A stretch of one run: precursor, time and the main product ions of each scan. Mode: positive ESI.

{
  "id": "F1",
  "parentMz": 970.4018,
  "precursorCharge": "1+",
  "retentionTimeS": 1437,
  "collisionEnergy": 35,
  "peak_list": {"476.308": 5, "492.225": 30, "493.160": 16, "594.501": 5, "613.050": 13, "614.150": 8, "644.829": 29, "645.995": 60, "687.018": 6, "725.623": 7, "753.368": 10, "754.234": 9, "758.349": 14, "761.321": 7, "772.205": 10, "775.154": 6, "776.246": 11, "779.995": 5, "789.209": 38, "790.245": 54, "807.012": 20, "808.054": 50, "819.781": 6, "848.751": 6, "893.307": 5, "915.700": 10, "916.395": 10, "919.638": 6, "923.958": 7, "924.874": 5, "933.571": 6, "937.279": 8, "938.335": 25, "944.622": 5, "951.188": 41, "952.191": 100}
}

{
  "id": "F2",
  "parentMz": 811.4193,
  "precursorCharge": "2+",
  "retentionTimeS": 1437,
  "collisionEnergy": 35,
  "peak_list": {"308.175": 5, "439.195": 3, "456.308": 5, "555.255": 2, "665.848": 13, "666.636": 12, "679.806": 40, "680.586": 54, "722.613": 20, "723.437": 4, "727.680": 6, "728.627": 4, "736.306": 92, "737.012": 100, "737.991": 7, "780.172": 3, "787.872": 20, "788.491": 12, "789.123": 4, "793.110": 8, "794.006": 7, "795.133": 3, "801.516": 9, "802.281": 3, "988.065": 2, "994.624": 5, "995.668": 3, "1065.459": 14, "1066.519": 7, "1067.562": 3, "1164.604": 27, "1165.607": 16, "1166.444": 5, "1221.602": 13, "1222.623": 6, "1223.699": 4}
}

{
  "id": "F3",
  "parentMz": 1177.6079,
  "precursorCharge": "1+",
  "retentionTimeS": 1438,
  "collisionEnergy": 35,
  "peak_list": {"415.149": 30, "608.429": 52, "669.631": 23, "671.187": 24, "687.670": 14, "721.293": 54, "833.218": 23, "852.995": 59, "867.965": 66, "945.516": 17, "983.290": 14, "989.880": 35, "1031.627": 38, "1082.247": 100, "1115.954": 58, "1148.509": 39}
}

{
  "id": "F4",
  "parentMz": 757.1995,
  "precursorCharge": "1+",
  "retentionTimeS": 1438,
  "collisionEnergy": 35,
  "peak_list": {"280.044": 6, "287.144": 81, "289.131": 7, "309.104": 100, "310.304": 6, "329.191": 12, "340.257": 9, "353.079": 7, "381.179": 6, "425.073": 8, "435.273": 7, "438.860": 6, "449.048": 82, "528.035": 21, "551.272": 11, "554.105": 12, "576.566": 11, "579.975": 6, "592.979": 19, "594.514": 15, "595.302": 16, "610.987": 6, "619.101": 14, "636.236": 7, "638.325": 11, "640.114": 5, "655.328": 8, "657.855": 5, "686.572": 7, "692.464": 6, "704.552": 7, "712.861": 12, "738.862": 22, "739.527": 8, "740.339": 7, "744.880": 17}
}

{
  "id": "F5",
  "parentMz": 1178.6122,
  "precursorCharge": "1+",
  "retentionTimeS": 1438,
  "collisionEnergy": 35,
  "peak_list": {"343.146": 26, "397.267": 54, "415.234": 100, "417.241": 21, "507.457": 38, "525.247": 34, "541.533": 43, "543.275": 28, "577.317": 37, "578.059": 23, "687.197": 38, "688.270": 17, "693.205": 18, "705.582": 66, "723.118": 80, "739.218": 29, "756.903": 47, "833.139": 19, "851.165": 56, "852.069": 30, "867.261": 35, "869.041": 23, "870.345": 27, "885.498": 56, "919.796": 33, "932.419": 16, "979.684": 25, "995.482": 23, "998.387": 28, "1005.585": 48, "1013.034": 24, "1015.146": 46, "1016.274": 64, "1031.308": 40, "1150.000": 59, "1153.799": 65}
}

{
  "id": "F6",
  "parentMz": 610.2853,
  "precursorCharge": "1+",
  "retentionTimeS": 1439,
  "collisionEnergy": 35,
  "peak_list": {"174.083": 2, "195.083": 15, "224.170": 3, "236.140": 7, "365.255": 10, "366.360": 4, "368.205": 9, "369.252": 2, "397.280": 100, "398.286": 25, "434.245": 3, "436.219": 13, "437.296": 3, "448.248": 100, "449.226": 24, "577.290": 25, "578.294": 8, "591.378": 3, "592.373": 4}
}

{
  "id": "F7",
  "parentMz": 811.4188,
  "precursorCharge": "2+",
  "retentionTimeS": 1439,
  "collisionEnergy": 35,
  "peak_list": {"308.219": 3, "456.286": 2, "666.058": 15, "666.930": 3, "680.086": 47, "681.006": 11, "722.638": 13, "723.590": 3, "727.792": 4, "736.584": 100, "737.411": 17, "738.034": 2, "787.890": 11, "788.567": 9, "793.565": 6, "794.408": 2, "801.790": 8, "994.428": 4, "1065.464": 7, "1066.475": 4, "1164.562": 16, "1165.561": 9, "1166.596": 3, "1221.639": 8, "1222.625": 5}
}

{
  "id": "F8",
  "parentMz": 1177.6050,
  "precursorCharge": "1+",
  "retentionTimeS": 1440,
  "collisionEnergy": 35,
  "peak_list": {"585.371": 19, "1015.336": 42, "1124.367": 100}
}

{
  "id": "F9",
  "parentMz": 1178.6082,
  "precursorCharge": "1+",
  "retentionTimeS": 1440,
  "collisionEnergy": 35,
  "peak_list": {"399.664": 12, "415.251": 91, "416.174": 25, "444.255": 13, "493.392": 11, "507.032": 22, "525.277": 12, "542.873": 12, "549.438": 12, "577.083": 76, "579.599": 19, "619.705": 58, "687.404": 20, "688.252": 16, "705.225": 34, "723.266": 68, "724.307": 44, "738.093": 11, "748.441": 23, "781.162": 12, "789.329": 12, "849.501": 12, "851.270": 25, "867.810": 31, "869.268": 52, "885.288": 100, "977.632": 22, "986.282": 13, "1027.610": 12, "1101.342": 20, "1102.131": 19, "1123.240": 13, "1139.381": 26, "1141.521": 19, "1159.635": 16, "1161.286": 33}
}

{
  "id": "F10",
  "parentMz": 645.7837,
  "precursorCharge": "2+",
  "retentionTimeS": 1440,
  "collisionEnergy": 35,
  "peak_list": {"388.871": 16, "397.179": 15, "409.209": 13, "433.154": 21, "434.198": 21, "436.111": 100, "437.156": 15, "439.194": 32, "443.181": 14, "448.522": 15, "454.478": 14, "465.615": 19, "473.151": 39, "474.352": 27, "479.095": 17, "483.232": 15, "483.963": 32, "492.225": 18, "494.130": 28, "517.298": 15, "526.311": 19, "556.780": 20, "559.815": 18, "561.902": 18, "572.042": 29, "599.592": 38, "600.752": 24, "606.884": 17, "613.264": 68, "614.185": 43, "621.689": 39, "627.431": 80, "628.544": 30, "716.634": 23, "734.906": 36, "820.167": 17}
}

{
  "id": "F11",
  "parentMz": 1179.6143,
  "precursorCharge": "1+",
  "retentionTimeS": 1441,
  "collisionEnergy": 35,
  "peak_list": {"397.285": 13, "398.210": 22, "414.317": 11, "415.380": 33, "416.184": 81, "507.479": 17, "561.446": 12, "577.539": 100, "578.384": 57, "580.722": 12, "687.611": 14, "689.798": 42, "706.371": 20, "723.467": 40, "724.360": 36, "740.328": 13, "764.578": 17, "834.365": 30, "870.091": 43, "884.273": 14, "886.057": 26, "919.514": 11, "966.973": 13, "978.577": 13, "996.810": 21, "998.411": 27, "1016.114": 22, "1024.567": 33, "1032.261": 16, "1102.716": 12, "1142.186": 47, "1145.196": 19, "1146.453": 15, "1149.568": 15, "1156.111": 13, "1162.312": 12}
}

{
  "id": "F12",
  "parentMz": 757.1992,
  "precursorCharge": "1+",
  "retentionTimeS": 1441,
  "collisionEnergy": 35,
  "peak_list": {"286.955": 54, "309.008": 71, "311.201": 23, "329.261": 17, "347.211": 19, "405.942": 19, "439.235": 25, "449.101": 100, "469.435": 27, "495.455": 37, "553.731": 51, "569.384": 32, "593.761": 46, "594.696": 23, "595.700": 17, "605.388": 47, "608.503": 65, "611.080": 43, "639.718": 23, "650.528": 17, "659.675": 18, "665.137": 19, "669.552": 17, "672.075": 17, "675.143": 17, "690.600": 17, "692.581": 20, "707.014": 19, "713.383": 27, "721.299": 20, "724.998": 17, "727.532": 30, "733.091": 17, "738.444": 52, "739.138": 43, "742.070": 25}
}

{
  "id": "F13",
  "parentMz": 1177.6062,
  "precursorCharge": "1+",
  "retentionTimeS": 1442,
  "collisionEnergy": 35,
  "peak_list": {"400.163": 18, "415.416": 40, "765.361": 6, "930.129": 32, "960.099": 65, "1015.113": 12, "1031.082": 16, "1063.357": 33, "1146.251": 100}
}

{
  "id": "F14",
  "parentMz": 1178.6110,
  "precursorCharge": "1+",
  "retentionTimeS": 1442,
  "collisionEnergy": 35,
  "peak_list": {"365.368": 8, "395.175": 6, "397.353": 19, "415.285": 100, "433.428": 17, "561.115": 10, "577.100": 49, "578.328": 12, "669.004": 10, "681.427": 9, "687.173": 20, "723.196": 50, "724.468": 13, "739.288": 14, "740.483": 17, "793.528": 14, "833.369": 14, "835.194": 9, "848.899": 16, "851.045": 6, "856.262": 8, "869.242": 27, "885.369": 48, "887.791": 9, "925.621": 21, "979.135": 10, "995.769": 11, "1013.084": 17, "1031.521": 15, "1032.738": 6, "1055.553": 11, "1106.478": 6, "1120.003": 10, "1128.221": 8, "1141.257": 21, "1142.597": 9}
}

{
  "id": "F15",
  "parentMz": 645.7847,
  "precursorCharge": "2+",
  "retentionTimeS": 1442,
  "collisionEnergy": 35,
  "peak_list": {"415.191": 20, "417.138": 14, "428.700": 16, "433.336": 16, "434.416": 12, "436.202": 74, "437.177": 16, "460.365": 13, "477.685": 13, "480.213": 16, "483.384": 16, "492.225": 14, "523.387": 26, "524.260": 30, "525.421": 14, "558.750": 15, "569.977": 20, "573.651": 21, "599.123": 23, "600.178": 27, "601.214": 18, "602.588": 18, "603.229": 13, "610.337": 15, "613.057": 36, "614.289": 16, "627.206": 100, "628.118": 25, "630.702": 14, "682.735": 21, "683.336": 12, "697.016": 14, "765.389": 16, "800.196": 21, "816.658": 18, "829.933": 12}
}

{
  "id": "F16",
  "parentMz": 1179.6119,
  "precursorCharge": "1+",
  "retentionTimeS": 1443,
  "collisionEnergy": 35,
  "peak_list": {"397.277": 87, "398.360": 24, "415.358": 47, "416.214": 65, "526.549": 33, "578.309": 84, "620.122": 31, "634.536": 50, "679.011": 30, "723.957": 100, "725.190": 36, "730.273": 26, "794.679": 37, "824.379": 25, "866.515": 34, "868.282": 47, "869.383": 38, "870.544": 31, "872.016": 23, "886.386": 86, "908.585": 32, "912.853": 35, "920.170": 31, "1016.013": 52, "1024.602": 36, "1032.263": 44, "1032.977": 32, "1033.898": 88, "1129.111": 97, "1135.125": 82, "1138.990": 92, "1140.609": 29, "1146.940": 47, "1151.504": 57, "1155.038": 49, "1161.353": 33}
}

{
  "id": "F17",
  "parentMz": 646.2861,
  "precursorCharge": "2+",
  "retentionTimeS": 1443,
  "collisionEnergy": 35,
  "peak_list": {"229.021": 20, "237.945": 30, "368.258": 23, "394.141": 24, "407.206": 22, "434.277": 27, "437.264": 80, "459.784": 28, "474.161": 48, "482.256": 24, "484.029": 36, "487.539": 67, "492.300": 42, "493.239": 36, "504.357": 31, "515.544": 27, "516.391": 22, "517.492": 33, "524.161": 63, "525.187": 25, "551.365": 24, "556.892": 43, "559.875": 64, "565.227": 24, "593.898": 25, "600.296": 81, "601.095": 26, "602.974": 53, "610.418": 56, "613.738": 20, "617.702": 22, "621.079": 26, "628.185": 61, "629.347": 85, "634.511": 100, "757.170": 35}
}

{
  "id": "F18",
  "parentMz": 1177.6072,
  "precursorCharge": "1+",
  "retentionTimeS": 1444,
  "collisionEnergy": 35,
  "peak_list": {"397.296": 19, "411.400": 97, "437.437": 8, "450.023": 17, "482.512": 16, "490.801": 19, "561.180": 100, "578.218": 46, "722.607": 31, "743.275": 13, "765.622": 20, "817.430": 8, "835.152": 11, "866.218": 30, "867.436": 26, "869.624": 33, "883.294": 18, "970.142": 13, "1068.956": 97, "1072.995": 34, "1090.992": 41}
}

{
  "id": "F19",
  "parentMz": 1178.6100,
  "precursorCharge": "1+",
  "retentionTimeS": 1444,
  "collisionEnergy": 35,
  "peak_list": {"385.403": 17, "397.468": 26, "415.299": 35, "470.959": 13, "484.538": 9, "494.345": 10, "509.420": 9, "541.011": 10, "544.911": 11, "561.293": 29, "577.386": 88, "704.863": 9, "719.544": 39, "721.555": 18, "723.356": 100, "738.053": 55, "739.040": 11, "765.479": 18, "776.331": 19, "832.629": 11, "852.527": 20, "854.455": 12, "867.266": 30, "868.326": 9, "869.424": 25, "886.302": 24, "929.278": 17, "961.478": 29, "974.110": 35, "1015.727": 22, "1031.316": 28, "1104.739": 27, "1136.966": 20, "1141.428": 20, "1143.337": 19, "1160.366": 41}
}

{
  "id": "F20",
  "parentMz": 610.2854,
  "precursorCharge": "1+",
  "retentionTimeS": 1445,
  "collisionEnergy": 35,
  "peak_list": {"195.150": 16, "224.208": 3, "236.096": 8, "365.185": 12, "366.244": 6, "368.210": 12, "369.283": 4, "380.166": 3, "397.230": 97, "398.220": 32, "404.296": 3, "434.291": 4, "436.190": 15, "437.184": 4, "448.242": 100, "449.208": 28, "577.323": 23, "578.336": 13, "592.271": 5}
}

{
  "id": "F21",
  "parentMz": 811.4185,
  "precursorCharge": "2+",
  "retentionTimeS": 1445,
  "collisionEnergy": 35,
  "peak_list": {"308.189": 4, "439.294": 2, "456.300": 3, "538.337": 4, "626.436": 2, "666.077": 20, "666.830": 4, "671.172": 3, "679.805": 43, "680.512": 47, "681.492": 4, "722.600": 24, "723.523": 4, "727.794": 10, "728.678": 3, "736.402": 100, "737.058": 81, "738.061": 8, "780.071": 3, "787.881": 17, "788.552": 19, "793.160": 8, "794.106": 8, "801.656": 8, "994.422": 6, "995.463": 4, "1065.556": 10, "1066.604": 7, "1067.591": 3, "1136.397": 2, "1164.542": 24, "1165.512": 18, "1166.617": 5, "1221.542": 10, "1222.554": 6, "1223.581": 3}
}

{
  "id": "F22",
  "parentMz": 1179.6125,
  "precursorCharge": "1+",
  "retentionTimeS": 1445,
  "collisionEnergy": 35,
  "peak_list": {"505.294": 39, "653.126": 76, "658.620": 20, "664.660": 23, "698.142": 62, "709.031": 42, "715.250": 33, "721.409": 55, "740.354": 26, "762.136": 99, "838.509": 94, "885.782": 46, "955.108": 11, "967.696": 14, "978.365": 94, "1024.146": 9, "1030.385": 7, "1033.320": 38, "1042.324": 70, "1053.668": 78, "1064.058": 11, "1065.920": 80, "1099.271": 47, "1120.049": 50, "1144.007": 23, "1145.365": 100, "1150.858": 72, "1161.379": 59, "1162.187": 12, "1162.975": 34}
}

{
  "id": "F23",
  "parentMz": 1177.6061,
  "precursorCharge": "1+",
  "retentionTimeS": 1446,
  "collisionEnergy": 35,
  "peak_list": {"397.683": 14, "415.043": 28, "535.443": 10, "577.215": 8, "578.703": 23, "725.235": 6, "844.394": 13, "865.391": 40, "866.989": 16, "884.301": 11, "979.388": 21, "1015.560": 12, "1030.367": 12, "1081.847": 23, "1124.646": 76, "1136.405": 100}
}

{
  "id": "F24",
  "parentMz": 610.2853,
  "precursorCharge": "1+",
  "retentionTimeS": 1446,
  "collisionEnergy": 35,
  "peak_list": {"174.101": 3, "195.065": 16, "224.108": 2, "236.099": 7, "365.204": 13, "366.298": 5, "368.104": 12, "380.292": 2, "397.243": 100, "398.224": 27, "434.144": 3, "436.179": 13, "437.264": 4, "448.215": 100, "449.228": 25, "577.273": 22, "578.328": 8, "591.390": 2, "592.384": 3}
}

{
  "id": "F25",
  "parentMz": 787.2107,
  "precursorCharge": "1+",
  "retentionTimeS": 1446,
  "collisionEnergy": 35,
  "peak_list": {"286.949": 26, "329.022": 5, "339.018": 22, "345.309": 6, "411.035": 3, "412.852": 5, "448.924": 9, "462.465": 31, "463.326": 8, "482.949": 5, "501.090": 4, "516.963": 3, "564.244": 4, "606.362": 8, "607.293": 11, "611.226": 4, "624.354": 100, "625.385": 39, "626.828": 4, "634.172": 8, "640.862": 6, "649.437": 4, "650.059": 5, "658.241": 4, "667.071": 5, "692.075": 4, "696.549": 8, "715.190": 3, "721.233": 4, "725.272": 3, "745.436": 9, "746.132": 9, "759.256": 4, "762.710": 5, "768.500": 10, "769.306": 5}
}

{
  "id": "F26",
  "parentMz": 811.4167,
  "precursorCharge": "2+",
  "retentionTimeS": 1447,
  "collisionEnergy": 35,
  "peak_list": {"308.181": 3, "439.259": 2, "666.076": 13, "680.082": 46, "681.060": 6, "722.617": 13, "727.754": 4, "728.523": 3, "736.576": 100, "737.494": 18, "788.131": 19, "789.076": 4, "792.747": 2, "793.602": 8, "801.660": 7, "802.435": 3, "994.379": 4, "1065.486": 7, "1066.533": 4, "1164.524": 17, "1165.557": 10, "1166.575": 3, "1221.561": 6, "1222.599": 5}
}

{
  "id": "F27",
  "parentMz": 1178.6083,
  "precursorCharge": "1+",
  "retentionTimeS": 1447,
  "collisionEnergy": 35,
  "peak_list": {"385.085": 7, "521.298": 8, "526.148": 11, "559.416": 16, "577.375": 27, "580.249": 20, "604.613": 14, "619.091": 27, "635.380": 7, "687.081": 13, "705.149": 38, "723.245": 86, "733.451": 31, "734.873": 7, "810.339": 14, "834.755": 26, "849.220": 13, "853.381": 26, "870.379": 18, "966.793": 29, "967.599": 16, "977.229": 30, "984.557": 25, "985.309": 35, "997.070": 6, "1002.441": 32, "1016.196": 41, "1028.215": 10, "1103.964": 10, "1114.065": 55, "1141.483": 8, "1146.259": 14, "1159.596": 15, "1161.693": 100}
}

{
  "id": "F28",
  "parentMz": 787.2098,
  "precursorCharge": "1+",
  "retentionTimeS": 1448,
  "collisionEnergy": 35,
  "peak_list": {"287.104": 42, "321.132": 5, "329.067": 17, "339.131": 36, "364.440": 5, "410.936": 4, "449.039": 15, "462.426": 53, "463.388": 21, "472.975": 6, "488.292": 8, "490.813": 20, "491.584": 6, "499.036": 5, "521.135": 5, "523.130": 19, "556.035": 7, "575.349": 4, "576.540": 4, "581.300": 5, "593.096": 7, "624.328": 100, "625.040": 27, "625.769": 29, "649.172": 4, "667.199": 5, "684.234": 8, "696.329": 14, "697.575": 7, "722.896": 8, "727.724": 4, "745.422": 6, "746.544": 6, "768.770": 34, "769.522": 18, "777.955": 6}
}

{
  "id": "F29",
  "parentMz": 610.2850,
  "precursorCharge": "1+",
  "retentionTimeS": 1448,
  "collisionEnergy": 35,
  "peak_list": {"174.166": 3, "195.147": 17, "224.126": 3, "236.230": 9, "336.194": 2, "365.261": 12, "366.223": 5, "368.120": 13, "369.337": 3, "397.227": 96, "398.237": 28, "434.241": 2, "436.104": 15, "437.258": 3, "448.207": 100, "449.245": 25, "577.278": 23, "578.325": 10, "592.326": 3}
}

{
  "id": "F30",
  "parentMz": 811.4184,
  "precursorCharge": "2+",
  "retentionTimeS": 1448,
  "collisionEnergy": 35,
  "peak_list": {"308.183": 2, "665.823": 8, "666.557": 8, "680.108": 47, "681.081": 8, "722.324": 5, "723.074": 10, "727.689": 3, "736.590": 100, "737.485": 17, "788.081": 17, "789.068": 5, "793.252": 6, "794.112": 4, "801.720": 6, "994.498": 4, "1065.533": 7, "1066.419": 4, "1164.560": 19, "1165.570": 8, "1166.526": 3, "1221.608": 7, "1222.601": 4}
}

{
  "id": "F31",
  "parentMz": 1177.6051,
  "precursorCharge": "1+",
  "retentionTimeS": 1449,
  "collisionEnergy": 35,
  "peak_list": {"415.070": 28, "693.328": 100, "697.920": 37, "721.131": 16, "723.125": 20, "800.228": 20, "813.060": 64, "870.729": 69, "930.964": 30, "935.385": 46, "976.945": 35, "982.638": 34, "1005.838": 37, "1015.856": 40, "1121.080": 25, "1145.638": 37, "1157.472": 9, "1161.144": 36}
}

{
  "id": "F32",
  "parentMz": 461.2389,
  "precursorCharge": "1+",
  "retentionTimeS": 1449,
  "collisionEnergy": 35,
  "peak_list": {"177.215": 86, "187.181": 4, "195.080": 59, "213.088": 99, "231.067": 8, "248.978": 34, "294.832": 2, "303.192": 2, "389.313": 2, "398.811": 5, "407.183": 9, "413.501": 2, "414.114": 3, "415.339": 3, "416.973": 7, "420.451": 2, "424.985": 16, "428.147": 4, "429.977": 11, "442.277": 11, "442.901": 100, "444.005": 2, "445.118": 9}
}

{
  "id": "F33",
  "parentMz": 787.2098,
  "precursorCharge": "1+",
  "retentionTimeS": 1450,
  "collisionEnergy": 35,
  "peak_list": {"280.221": 3, "287.140": 20, "321.202": 4, "339.154": 9, "448.277": 6, "448.964": 14, "462.337": 42, "463.405": 9, "496.233": 4, "500.882": 3, "516.612": 3, "553.077": 4, "583.439": 3, "593.014": 4, "594.822": 3, "604.325": 4, "607.283": 4, "624.408": 100, "625.393": 51, "626.124": 5, "647.126": 5, "649.087": 4, "655.982": 4, "666.783": 5, "679.491": 2, "696.496": 5, "701.215": 3, "706.868": 3, "732.365": 6, "734.289": 5, "743.134": 10, "745.174": 11, "746.196": 4, "753.830": 4, "754.932": 5, "768.928": 25}
}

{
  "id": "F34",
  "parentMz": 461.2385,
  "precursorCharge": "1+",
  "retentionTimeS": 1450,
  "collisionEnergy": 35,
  "peak_list": {"175.156": 3, "177.123": 95, "195.057": 69, "213.109": 100, "231.024": 13, "248.899": 33, "285.150": 2, "389.302": 3, "398.975": 9, "407.162": 7, "413.958": 3, "415.200": 2, "425.154": 15, "428.214": 2, "430.020": 6, "442.295": 27, "442.957": 82, "443.994": 2, "445.111": 4}
}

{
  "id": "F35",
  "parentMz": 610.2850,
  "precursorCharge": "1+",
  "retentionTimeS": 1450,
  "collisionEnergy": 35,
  "peak_list": {"174.078": 3, "195.183": 13, "224.068": 3, "236.131": 9, "348.339": 2, "365.249": 12, "366.350": 5, "368.133": 11, "397.275": 100, "398.288": 26, "434.273": 3, "435.437": 2, "436.185": 12, "437.199": 3, "448.206": 97, "449.205": 26, "577.279": 24, "578.295": 10, "591.304": 3, "592.346": 5}
}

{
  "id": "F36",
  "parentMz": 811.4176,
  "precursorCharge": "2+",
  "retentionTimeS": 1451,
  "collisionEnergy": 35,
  "peak_list": {"308.167": 3, "538.317": 2, "666.128": 12, "679.833": 31, "680.437": 20, "681.070": 9, "722.647": 11, "723.758": 3, "727.649": 3, "728.478": 4, "736.606": 100, "737.567": 15, "788.066": 16, "789.030": 5, "793.244": 7, "794.238": 3, "801.778": 8, "994.375": 4, "995.503": 2, "1065.462": 8, "1066.587": 4, "1164.567": 16, "1165.570": 9, "1166.599": 4, "1221.583": 7, "1222.605": 5}
}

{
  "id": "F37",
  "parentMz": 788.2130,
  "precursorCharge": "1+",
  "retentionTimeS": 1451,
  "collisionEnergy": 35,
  "peak_list": {"324.859": 8, "334.121": 6, "383.267": 6, "440.128": 14, "445.718": 10, "447.305": 11, "449.071": 8, "462.661": 23, "463.461": 15, "483.422": 8, "488.019": 7, "492.123": 10, "502.202": 6, "529.398": 8, "548.228": 22, "575.810": 15, "608.360": 27, "624.522": 43, "625.507": 100, "626.384": 81, "643.895": 9, "650.178": 10, "651.363": 6, "669.556": 6, "690.984": 8, "715.581": 19, "724.619": 10, "742.504": 17, "745.280": 8, "753.179": 29, "754.932": 7, "766.638": 12, "769.257": 33, "770.181": 58, "770.974": 17, "774.065": 14}
}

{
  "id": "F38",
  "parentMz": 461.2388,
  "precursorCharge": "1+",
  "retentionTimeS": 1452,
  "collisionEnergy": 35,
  "peak_list": {"177.161": 100, "195.075": 47, "213.088": 81, "230.961": 4, "248.991": 30, "302.942": 3, "370.822": 3, "383.278": 2, "389.300": 2, "391.127": 3, "406.954": 11, "415.190": 4, "424.921": 14, "427.972": 3, "430.026": 5, "442.984": 76, "445.046": 11, "451.756": 2}
}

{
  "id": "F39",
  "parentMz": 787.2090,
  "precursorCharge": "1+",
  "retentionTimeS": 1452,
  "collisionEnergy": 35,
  "peak_list": {"287.053": 8, "292.984": 3, "339.288": 11, "358.408": 5, "369.224": 4, "431.205": 5, "438.510": 3, "449.045": 13, "455.275": 2, "461.037": 7, "462.259": 52, "463.508": 13, "488.271": 6, "500.731": 3, "516.715": 3, "520.708": 3, "521.696": 2, "595.008": 3, "606.796": 3, "624.448": 100, "625.512": 43, "637.888": 3, "644.891": 4, "650.065": 4, "664.272": 3, "693.303": 3, "696.577": 4, "705.614": 9, "710.425": 3, "743.390": 7, "745.558": 7, "753.445": 5, "754.902": 5, "765.791": 15, "768.491": 7, "769.430": 17}
}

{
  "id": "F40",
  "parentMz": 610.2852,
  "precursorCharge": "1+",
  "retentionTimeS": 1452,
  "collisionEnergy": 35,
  "peak_list": {"174.151": 2, "192.240": 2, "195.137": 14, "224.135": 3, "236.158": 7, "336.230": 3, "365.216": 12, "366.276": 6, "368.210": 10, "397.256": 97, "398.277": 23, "434.248": 4, "436.122": 17, "437.243": 3, "448.185": 100, "449.240": 25, "577.290": 22, "578.338": 11, "591.251": 3, "592.340": 3}
}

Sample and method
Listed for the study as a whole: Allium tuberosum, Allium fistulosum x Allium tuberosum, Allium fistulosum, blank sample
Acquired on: LTQ-FT (Thermo Fisher Scientific)
Run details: organism: Allium fistulosum x Allium tuberosum; cultivar: Nakamidori; tissue: leaf
Project: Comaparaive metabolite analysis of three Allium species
